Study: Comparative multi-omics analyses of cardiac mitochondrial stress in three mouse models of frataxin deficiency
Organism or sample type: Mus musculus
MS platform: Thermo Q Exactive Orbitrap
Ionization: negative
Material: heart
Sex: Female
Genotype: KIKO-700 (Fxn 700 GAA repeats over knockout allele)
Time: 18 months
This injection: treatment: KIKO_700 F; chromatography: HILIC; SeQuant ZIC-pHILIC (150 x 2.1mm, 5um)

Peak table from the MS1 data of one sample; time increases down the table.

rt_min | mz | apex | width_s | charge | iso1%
11.19 | 221.066 | 3.4e4 | 16 | - | -
11.19 | 122.985 | 2.2e4 | 9 | - | -
11.19 | 153.056 | 2.1e4 | 17 | - | -
11.19 | 112.988 | 1.3e4 | 11 | - | -
11.21 | 228.064 | 4.4e4 | 12 | - | -
11.21 | 429.062 | 2.2e4 | 8 | - | -
11.23 | 341.109 | 6.7e4 | 19 | - | -
11.23 | 72.574 | 6.2e4 | 9 | - | -
11.23 | 297.022 | 3.4e4 | 16 | - | -
11.23 | 72.573 | 2.6e4 | 10 | - | -
11.23 | 388.001 | 2.5e4 | 9 | - | -
11.23 | 241.217 | 1.9e4 | 15 | - | -
11.23 | 403.060 | 1.8e4 | 12 | - | -
11.23 | 172.025 | 1.6e4 | 12 | - | -
11.25 | 593.144 | 5.1e4 | 11 | - | -
11.25 | 836.204 | 4.8e4 | 7 | - | -
11.25 | 386.003 | 2.5e4 | 11 | - | -
11.25 | 104.043 | 2.4e4 | 27 | - | -
11.25 | 118.005 | 2.2e4 | 6 | - | -
11.25 | 125.900 | 2.1e4 | 9 | - | -
11.25 | 172.098 | 1.9e4 | 22 | - | -
11.25 | 114.002 | 1.8e4 | 16 | - | -
11.25 | 97.041 | 1.7e4 | 16 | - | -
11.25 | 253.093 | 1.6e4 | 11 | - | -
11.25 | 116.043 | 1.6e4 | 7 | - | -
11.25 | 165.055 | 1.6e4 | 12 | - | -
11.25 | 294.029 | 1.3e4 | 10 | - | -
11.27 | 106.005 | 9.5e4 | 116 | - | -
11.27 | 671.156 | 6.4e4 | 13 | - | -
11.27 | 489.142 | 5.6e4 | 10 | - | -
11.27 | 285.022 | 2.9e4 | 11 | - | -
11.27 | 378.117 | 2.9e4 | 13 | - | -
11.27 | 149.988 | 2.5e4 | 10 | - | -
11.27 | 318.076 | 2.4e4 | 10 | - | -
11.27 | 158.127 | 2.2e4 | 10 | - | -
11.27 | 170.082 | 1.8e4 | 12 | - | -
11.27 | 205.035 | 1.8e4 | 9 | - | -
11.27 | 171.041 | 1.6e4 | 15 | - | -
11.29 | 135.031 | 1.0e5 | 66 | - | -
11.29 | 675.121 | 9.5e4 | 16 | - | -
11.29 | 272.089 | 9.1e4 | 17 | - | -
11.29 | 498.103 | 8.5e4 | 12 | - | -
11.29 | 76.521 | 5.1e4 | 13 | - | -
11.29 | 89.027 | 4.7e4 | 16 | - | -
11.29 | 243.098 | 4.5e4 | 17 | - | -
11.29 | 406.001 | 4.2e4 | 12 | - | -
11.29 | 401.130 | 3.8e4 | 21 | - | -
11.29 | 960.222 | 3.7e4 | 10 | - | -
11.29 | 404.043 | 3.2e4 | 5 | - | -
11.29 | 192.030 | 2.4e4 | 27 | - | -
11.29 | 148.044 | 1.8e4 | 21 | - | -
11.29 | 166.054 | 1.7e4 | 15 | - | -
11.29 | 119.024 | 1.7e4 | 10 | - | -
11.29 | 115.023 | 1.4e4 | 7 | - | -
11.29 | 113.026 | 1.4e4 | 17 | - | -
11.31 | 270.102 | 6.0e4 | 94 | - | -
11.31 | 321.087 | 5.7e4 | 16 | - | -
11.31 | 796.226 | 4.0e4 | 7 | - | -
11.31 | 982.203 | 3.8e4 | 11 | - | -
11.31 | 636.145 | 2.9e4 | 10 | - | -
11.31 | 159.102 | 1.9e4 | 17 | - | -
11.33 | 356.059 | 7.4e4 | 18 | - | -
11.33 | 150.001 | 3.9e4 | 5 | - | -
11.33 | 305.933 | 3.7e4 | 10 | - | -
11.33 | 643.116 | 3.0e4 | 11 | - | -
11.33 | 169.050 | 2.5e4 | 24 | - | -
11.33 | 254.015 | 2.5e4 | 11 | - | -
11.33 | 123.045 | 2.1e4 | 12 | - | -
11.33 | 334.125 | 2.0e4 | 9 | - | -
11.33 | 344.032 | 1.8e4 | 7 | - | -
11.35 | 631.177 | 7.2e4 | 12 | - | -
11.35 | 676.123 | 2.8e4 | 13 | - | -
11.35 | 196.061 | 2.6e4 | 15 | - | -
11.35 | 125.900 | 2.6e4 | 13 | - | -
11.35 | 97.029 | 1.7e4 | 28 | - | -
11.35 | 109.000 | 1.6e4 | 12 | - | -
11.37 | 635.143 | 1.3e5 | 10 | - | -
11.37 | 288.066 | 4.2e4 | 15 | - | -
11.37 | 278.034 | 3.0e4 | 16 | - | -
11.39 | 89.007 | 3.6e4 | 46 | - | -
11.39 | 334.071 | 2.5e4 | 7 | - | -
11.39 | 154.018 | 2.2e4 | 12 | - | -
11.39 | 110.001 | 1.6e4 | 15 | - | -
11.41 | 174.017 | 1.2e5 | 11 | - | -
11.41 | 475.112 | 1.0e5 | 11 | 1 | 19
11.41 | 123.902 | 5.9e4 | 85 | - | -
11.41 | 488.162 | 5.9e4 | 8 | - | -
11.41 | 491.076 | 4.2e4 | 7 | - | -
11.41 | 193.035 | 4.0e4 | 16 | - | -
11.41 | 503.112 | 3.9e4 | 7 | - | -
11.41 | 281.027 | 3.6e4 | 16 | - | -
11.41 | 657.123 | 3.3e4 | 7 | - | -
11.41 | 404.054 | 3.0e4 | 21 | - | -
11.41 | 164.994 | 1.9e4 | 10 | - | -
11.41 | 136.991 | 1.7e4 | 7 | - | -
11.41 | 493.127 | 1.6e4 | 7 | - | -
11.43 | 493.109 | 1.2e5 | 16 | 1 | 24
11.43 | 497.093 | 6.4e4 | 12 | - | -
11.43 | 267.065 | 5.7e4 | 18 | - | -
11.43 | 131.071 | 4.1e4 | 113 | - | -
11.43 | 423.030 | 3.5e4 | 37 | - | -
11.43 | 232.082 | 3.2e4 | 11 | - | -
11.43 | 139.999 | 3.1e4 | 35 | - | -
11.43 | 202.072 | 3.1e4 | 13 | - | -
11.43 | 163.003 | 2.4e4 | 30 | - | -
11.43 | 135.056 | 2.2e4 | 9 | - | -
11.43 | 208.061 | 2.1e4 | 19 | - | -
11.43 | 118.005 | 2.0e4 | 7 | - | -
11.45 | 304.078 | 1.3e5 | 13 | - | -
11.45 | 128.039 | 7.3e4 | 28 | - | -
11.45 | 268.086 | 6.0e4 | 12 | - | -
11.45 | 413.080 | 5.9e4 | 13 | - | -
11.45 | 149.053 | 4.4e4 | 14 | - | -
11.45 | 329.112 | 3.5e4 | 10 | - | -
11.45 | 247.093 | 3.3e4 | 8 | - | -
11.45 | 204.004 | 3.1e4 | 16 | - | -
11.45 | 175.051 | 2.6e4 | 28 | - | -
11.45 | 192.991 | 2.5e4 | 16 | - | -
11.45 | 197.056 | 2.4e4 | 17 | - | -
11.47 | 145.805 | 6.2e4 | 11 | - | -
11.47 | 146.289 | 5.4e4 | 13 | - | -
11.47 | 228.036 | 4.4e4 | 16 | - | -
11.47 | 145.619 | 4.2e4 | 12 | - | -
11.47 | 343.091 | 3.8e4 | 10 | - | -
11.47 | 173.045 | 3.3e4 | 75 | - | -
11.47 | 181.025 | 2.4e4 | 28 | - | -
11.47 | 294.102 | 2.2e4 | 5 | - | -
11.47 | 507.122 | 2.1e4 | 7 | - | -
11.49 | 245.971 | 1.4e5 | 15 | - | -
11.49 | 165.030 | 5.4e4 | 85 | - | -
11.49 | 152.002 | 5.1e4 | 11 | - | -
11.49 | 198.024 | 3.9e4 | 11 | - | -
11.49 | 176.046 | 3.3e4 | 10 | - | -
11.49 | 130.998 | 3.1e4 | 8 | - | -
11.49 | 216.087 | 2.6e4 | 45 | - | -
11.49 | 388.099 | 2.5e4 | 12 | - | -
11.49 | 190.035 | 2.3e4 | 6 | - | -
11.49 | 128.019 | 1.4e4 | 10 | - | -
11.51 | 515.090 | 1.1e5 | 14 | 1 | 27
11.51 | 244.022 | 1.1e5 | 13 | - | -
11.51 | 335.065 | 9.7e4 | 12 | - | -
11.51 | 123.009 | 6.4e4 | 419 | - | -
11.51 | 293.042 | 6.4e4 | 12 | - | -
11.51 | 331.055 | 5.2e4 | 11 | - | -
11.51 | 478.099 | 4.5e4 | 11 | - | -
11.51 | 100.040 | 3.9e4 | 196 | - | -
11.51 | 280.103 | 3.5e4 | 6 | - | -
11.51 | 357.133 | 3.4e4 | 7 | - | -
11.51 | 151.061 | 3.2e4 | 66 | - | -
11.51 | 500.081 | 3.0e4 | 10 | - | -
11.51 | 353.037 | 2.7e4 | 6 | - | -
11.51 | 141.056 | 2.7e4 | 92 | - | -
11.51 | 220.028 | 2.3e4 | 12 | - | -
11.53 | 293.099 | 1.6e5 | 12 | - | -
11.53 | 308.098 | 9.4e4 | 10 | - | -
11.53 | 135.050 | 9.4e4 | 203 | - | -
11.53 | 244.014 | 7.5e4 | 16 | - | -
11.53 | 317.057 | 6.7e4 | 12 | - | -
11.53 | 201.981 | 6.0e4 | 15 | - | -
11.53 | 266.005 | 5.3e4 | 17 | - | -
11.53 | 484.116 | 5.0e4 | 11 | - | -
11.53 | 359.044 | 4.4e4 | 10 | - | -
11.53 | 455.095 | 3.9e4 | 7 | - | -
11.53 | 353.027 | 3.7e4 | 12 | - | -
11.53 | 146.475 | 3.5e4 | 12 | - | -
11.53 | 486.092 | 2.9e4 | 8 | - | -
11.53 | 203.067 | 2.9e4 | 13 | - | -
11.53 | 464.109 | 2.7e4 | 8 | - | -
11.53 | 506.098 | 2.5e4 | 10 | - | -
11.53 | 123.028 | 2.4e4 | 86 | - | -
11.55 | 166.018 | 1.0e5 | 15 | - | -
11.55 | 416.141 | 1.0e5 | 8 | - | -
11.55 | 134.000 | 8.6e4 | 301 | - | -
11.55 | 152.046 | 5.1e4 | 82 | - | -
11.55 | 129.032 | 4.8e4 | 13 | - | -
11.55 | 139.051 | 4.0e4 | 116 | - | -
11.55 | 172.061 | 3.7e4 | 21 | - | -
11.55 | 185.057 | 3.5e4 | 13 | - | -
11.55 | 144.006 | 3.4e4 | 42 | - | -
11.55 | 150.042 | 2.8e4 | 131 | - | -
11.55 | 194.046 | 2.2e4 | 18 | - | -
11.57 | 221.025 | 1.4e5 | 114 | - | -
11.57 | 183.971 | 8.9e4 | 15 | - | -
11.57 | 128.031 | 6.8e4 | 26 | - | -
11.57 | 704.109 | 3.8e4 | 10 | - | -
11.57 | 128.073 | 3.2e4 | 26 | - | -
11.57 | 204.030 | 2.9e4 | 13 | - | -
11.57 | 118.041 | 2.6e4 | 35 | - | -
11.57 | 162.077 | 2.1e4 | 37 | - | -
11.57 | 227.960 | 1.6e4 | 8 | - | -
11.59 | 132.023 | 1.1e5 | 14 | - | -
11.59 | 252.055 | 8.8e4 | 12 | 1 | 15
11.59 | 302.055 | 6.7e4 | 10 | - | -
11.59 | 788.088 | 6.5e4 | 15 | 1 | 34
11.59 | 138.031 | 5.1e4 | 92 | - | -
11.59 | 656.134 | 3.6e4 | 5 | - | -
11.59 | 557.080 | 2.2e4 | 15 | - | -
11.61 | 324.086 | 6.4e4 | 10 | - | -
11.61 | 626.602 | 5.1e4 | 5 | - | -
11.61 | 169.087 | 2.3e4 | 7 | - | -
11.61 | 239.140 | 2.2e4 | 40 | - | -
11.61 | 112.055 | 2.0e4 | 6 | - | -
11.63 | 323.047 | 7.6e4 | 7 | - | -
11.63 | 428.026 | 3.3e4 | 9 | - | -
11.63 | 155.010 | 2.5e4 | 31 | - | -
11.63 | 337.078 | 2.4e4 | 13 | - | -
11.63 | 136.991 | 2.0e4 | 33 | - | -
11.63 | 119.024 | 1.7e4 | 10 | - | -
11.65 | 251.052 | 1.1e5 | 18 | - | -
11.65 | 314.065 | 5.1e4 | 17 | - | -
11.65 | 151.998 | 2.8e4 | 26 | - | -
11.65 | 171.139 | 2.7e4 | 59 | - | -
11.65 | 327.114 | 1.8e4 | 14 | - | -
11.67 | 146.025 | 6.5e4 | 357 | - | -
11.67 | 89.021 | 3.6e4 | 14 | - | -
11.67 | 450.068 | 3.1e4 | 7 | - | -
11.67 | 269.088 | 3.0e4 | 24 | - | -
11.67 | 152.071 | 1.7e4 | 13 | - | -
11.67 | 144.038 | 1.7e4 | 9 | - | -
11.69 | 132.037 | 1.5e5 | 16 | - | -
11.69 | 487.100 | 1.4e5 | 11 | 1 | 13
11.69 | 402.125 | 9.3e4 | 11 | - | -
11.69 | 642.119 | 8.6e4 | 11 | - | -
11.69 | 115.921 | 7.1e4 | 18 | - | -
11.69 | 479.093 | 6.4e4 | 15 | - | -
11.69 | 230.007 | 4.1e4 | 16 | - | -
11.69 | 661.127 | 3.8e4 | 12 | - | -
11.69 | 132.239 | 2.5e4 | 9 | - | -
11.69 | 153.067 | 2.4e4 | 28 | - | -
11.69 | 523.076 | 2.4e4 | 10 | - | -
11.69 | 155.071 | 2.3e4 | 38 | - | -
11.69 | 234.098 | 2.1e4 | 52 | - | -
11.71 | 231.955 | 9.5e4 | 16 | - | -
11.71 | 110.985 | 6.5e4 | 16 | - | -
11.71 | 122.033 | 4.0e4 | 30 | - | -
11.71 | 196.061 | 2.0e4 | 16 | - | -
11.71 | 112.047 | 1.9e4 | 5 | - | -
11.71 | 165.055 | 1.7e4 | 15 | - | -
11.71 | 129.970 | 1.6e4 | 13 | - | -
11.71 | 130.999 | 1.6e4 | 14 | - | -
11.71 | 166.054 | 1.5e4 | 45 | - | -
11.73 | 265.067 | 7.1e4 | 14 | - | -
11.73 | 143.976 | 7.0e4 | 15 | - | -
11.73 | 170.046 | 7.0e4 | 422 | - | -
11.73 | 89.027 | 4.4e4 | 41 | - | -
11.73 | 83.014 | 2.5e4 | 32 | - | -
11.73 | 157.025 | 2.3e4 | 6 | - | -
11.73 | 168.005 | 2.2e4 | 22 | - | -
11.73 | 125.047 | 2.2e4 | 49 | - | -
11.73 | 193.024 | 1.8e4 | 18 | - | -
11.73 | 213.017 | 1.7e4 | 12 | - | -
11.76 | 436.052 | 1.0e5 | 10 | - | -
11.76 | 143.071 | 7.9e4 | 420 | - | -
11.76 | 289.026 | 7.4e4 | 13 | - | -
11.76 | 501.075 | 7.0e4 | 15 | - | -
11.76 | 279.027 | 4.5e4 | 16 | - | -
11.76 | 99.045 | 3.6e4 | 29 | - | -
11.76 | 274.104 | 3.1e4 | 13 | - | -
11.76 | 461.096 | 2.7e4 | 14 | - | -
11.76 | 109.007 | 2.7e4 | 14 | - | -
11.76 | 88.012 | 2.5e4 | 64 | - | -
11.76 | 444.045 | 2.5e4 | 9 | - | -
11.76 | 145.087 | 2.5e4 | 26 | - | -
11.76 | 442.056 | 2.4e4 | 5 | - | -
11.76 | 278.088 | 1.7e4 | 10 | - | -
11.76 | 112.988 | 1.5e4 | 19 | - | -
11.78 | 231.062 | 1.3e5 | 13 | - | -
11.78 | 131.991 | 1.2e5 | 14 | - | -
11.78 | 154.012 | 8.4e4 | 15 | - | -
11.78 | 303.023 | 4.6e4 | 11 | - | -
11.78 | 458.032 | 3.9e4 | 11 | - | -
11.78 | 131.823 | 3.4e4 | 16 | - | -
11.78 | 464.051 | 3.2e4 | 11 | - | -
11.78 | 309.019 | 3.0e4 | 11 | - | -
11.78 | 343.118 | 2.8e4 | 13 | - | -
11.78 | 420.075 | 2.8e4 | 9 | - | -
11.78 | 303.014 | 2.6e4 | 13 | - | -
11.78 | 163.004 | 2.6e4 | 136 | - | -
11.78 | 407.008 | 2.2e4 | 10 | - | -
11.78 | 656.094 | 2.1e4 | 6 | - | -
11.78 | 483.077 | 2.1e4 | 14 | - | -
11.78 | 172.098 | 2.0e4 | 67 | - | -
11.78 | 247.971 | 1.8e4 | 10 | - | -
11.78 | 182.009 | 1.8e4 | 13 | - | -
11.80 | 309.031 | 9.4e4 | 15 | - | -
11.80 | 125.900 | 2.5e4 | 46 | - | -
11.80 | 128.074 | 2.5e4 | 34 | - | -
11.80 | 131.662 | 1.7e4 | 10 | - | -
11.80 | 636.198 | 1.6e4 | 5 | - | -
11.82 | 127.999 | 8.2e4 | 37 | - | -
11.82 | 251.989 | 5.9e4 | 16 | - | -
11.82 | 229.998 | 5.6e4 | 18 | - | -
11.82 | 380.086 | 3.3e4 | 9 | - | -
11.82 | 402.068 | 3.3e4 | 8 | - | -
11.82 | 133.040 | 2.5e4 | 41 | - | -
11.82 | 153.056 | 1.8e4 | 9 | - | -
11.82 | 143.021 | 1.4e4 | 10 | - | -
11.82 | 85.004 | 1.3e4 | 10 | - | -
11.84 | 214.033 | 1.5e5 | 18 | - | -
11.84 | 331.013 | 3.5e4 | 14 | - | -
11.84 | 217.007 | 3.2e4 | 15 | - | -
11.84 | 324.996 | 2.8e4 | 13 | - | -
11.84 | 149.988 | 2.5e4 | 41 | - | -
11.84 | 136.891 | 2.4e4 | 15 | - | -
11.84 | 114.002 | 2.0e4 | 31 | - | -
11.84 | 110.001 | 1.9e4 | 30 | - | -
11.84 | 243.062 | 1.9e4 | 11 | - | -
11.84 | 180.041 | 1.8e4 | 19 | - | -
11.84 | 114.030 | 1.5e4 | 10 | - | -
11.84 | 193.062 | 1.4e4 | 11 | - | -
11.86 | 236.015 | 7.9e4 | 8 | - | -
11.86 | 134.894 | 6.5e4 | 25 | - | -
11.86 | 214.021 | 4.5e4 | 16 | - | -
11.86 | 162.041 | 4.1e4 | 14 | - | -
11.86 | 98.967 | 3.7e4 | 59 | - | -
11.86 | 150.001 | 3.6e4 | 6 | - | -
11.86 | 189.989 | 3.0e4 | 14 | - | -
11.86 | 128.010 | 2.1e4 | 6 | - | -
11.86 | 159.102 | 2.0e4 | 28 | - | -
11.86 | 203.067 | 1.9e4 | 6 | - | -
11.86 | 111.028 | 1.8e4 | 16 | - | -
11.86 | 137.003 | 1.7e4 | 23 | - | -
11.86 | 428.058 | 1.3e4 | 5 | - | -
11.88 | 225.061 | 1.0e5 | 18 | - | -
11.88 | 194.906 | 9.8e4 | 9 | - | -
11.88 | 142.020 | 6.6e4 | 116 | - | -
11.88 | 261.073 | 5.5e4 | 11 | - | -
11.88 | 308.099 | 5.4e4 | 10 | - | -
11.88 | 242.052 | 3.4e4 | 5 | - | -
11.88 | 202.026 | 3.0e4 | 56 | - | -
11.88 | 278.981 | 2.9e4 | 6 | - | -
11.88 | 116.972 | 2.4e4 | 11 | - | -
11.88 | 109.008 | 1.8e4 | 11 | - | -
11.88 | 113.989 | 1.6e4 | 10 | - | -
11.90 | 326.026 | 1.5e5 | 6 | - | -
11.90 | 324.087 | 8.4e4 | 6 | - | -
11.90 | 217.030 | 7.1e4 | 8 | - | -
11.90 | 116.929 | 6.4e4 | 21 | - | -
11.90 | 230.022 | 5.5e4 | 16 | - | -
11.90 | 348.007 | 4.3e4 | 5 | - | -
11.90 | 540.053 | 3.6e4 | 19 | - | -
11.90 | 233.041 | 3.0e4 | 11 | - | -
11.90 | 379.069 | 2.3e4 | 8 | - | -
11.90 | 236.023 | 2.2e4 | 11 | - | -
11.90 | 137.967 | 2.0e4 | 28 | - | -
11.93 | 78.959 | 1.3e5 | 5 | - | -
11.93 | 478.090 | 8.1e4 | 15 | - | -
11.93 | 212.962 | 4.6e4 | 9 | - | -
11.93 | 357.104 | 4.4e4 | 11 | - | -
11.93 | 154.025 | 4.3e4 | 9 | - | -
11.93 | 182.046 | 3.9e4 | 76 | - | -
11.93 | 318.059 | 3.7e4 | 5 | - | -
11.93 | 228.965 | 3.0e4 | 18 | - | -
11.93 | 335.012 | 2.7e4 | 11 | - | -
11.93 | 348.909 | 2.0e4 | 9 | - | -
11.93 | 112.987 | 1.9e4 | 18 | - | -
11.93 | 163.051 | 1.6e4 | 21 | - | -
11.93 | 116.043 | 1.5e4 | 9 | - | -
11.93 | 148.044 | 1.3e4 | 10 | - | -
11.95 | 554.113 | 1.5e5 | 6 | - | -
11.95 | 518.069 | 1.0e5 | 18 | - | -
11.95 | 560.080 | 8.3e4 | 10 | - | -
11.95 | 351.070 | 7.0e4 | 9 | - | -
11.95 | 486.043 | 6.8e4 | 16 | - | -
11.95 | 376.065 | 2.9e4 | 5 | - | -
11.95 | 148.015 | 2.6e4 | 62 | - | -
11.95 | 217.119 | 2.4e4 | 13 | - | -
11.95 | 191.035 | 1.7e4 | 28 | - | -
11.97 | 384.976 | 6.9e4 | 10 | - | -
11.97 | 423.008 | 4.3e4 | 18 | - | -
11.97 | 328.995 | 4.1e4 | 19 | - | -
11.97 | 260.089 | 3.7e4 | 13 | - | -
11.97 | 731.010 | 3.2e4 | 13 | - | -
11.97 | 419.063 | 3.2e4 | 11 | - | -
11.97 | 432.103 | 2.2e4 | 6 | - | -
11.97 | 118.005 | 2.2e4 | 28 | - | -
11.97 | 614.123 | 1.6e4 | 8 | - | -
11.99 | 258.038 | 1.1e5 | 14 | - | -
11.99 | 468.032 | 9.6e4 | 14 | - | -
11.99 | 366.966 | 8.6e4 | 13 | - | -
11.99 | 271.931 | 6.2e4 | 14 | - | -
11.99 | 222.015 | 3.6e4 | 32 | - | -
11.99 | 94.981 | 3.5e4 | 90 | - | -
11.99 | 379.028 | 3.5e4 | 15 | - | -
11.99 | 261.001 | 3.4e4 | 13 | - | -
11.99 | 430.052 | 3.3e4 | 10 | - | -
11.99 | 116.934 | 2.9e4 | 59 | - | -
11.99 | 111.045 | 1.7e4 | 52 | - | -
12.01 | 170.996 | 1.1e5 | 9 | - | -
12.01 | 87.020 | 7.1e4 | 419 | - | -
12.01 | 170.949 | 6.9e4 | 14 | - | -
12.01 | 472.062 | 5.8e4 | 14 | - | -
12.01 | 281.045 | 4.4e4 | 11 | - | -
12.01 | 157.014 | 4.3e4 | 14 | - | -
12.01 | 506.021 | 4.0e4 | 15 | - | -
12.01 | 338.005 | 3.2e4 | 9 | - | -
12.01 | 351.006 | 3.0e4 | 10 | - | -
12.01 | 678.034 | 2.8e4 | 13 | - | -
12.01 | 371.019 | 2.6e4 | 13 | - | -
12.01 | 140.017 | 1.8e4 | 9 | - | -
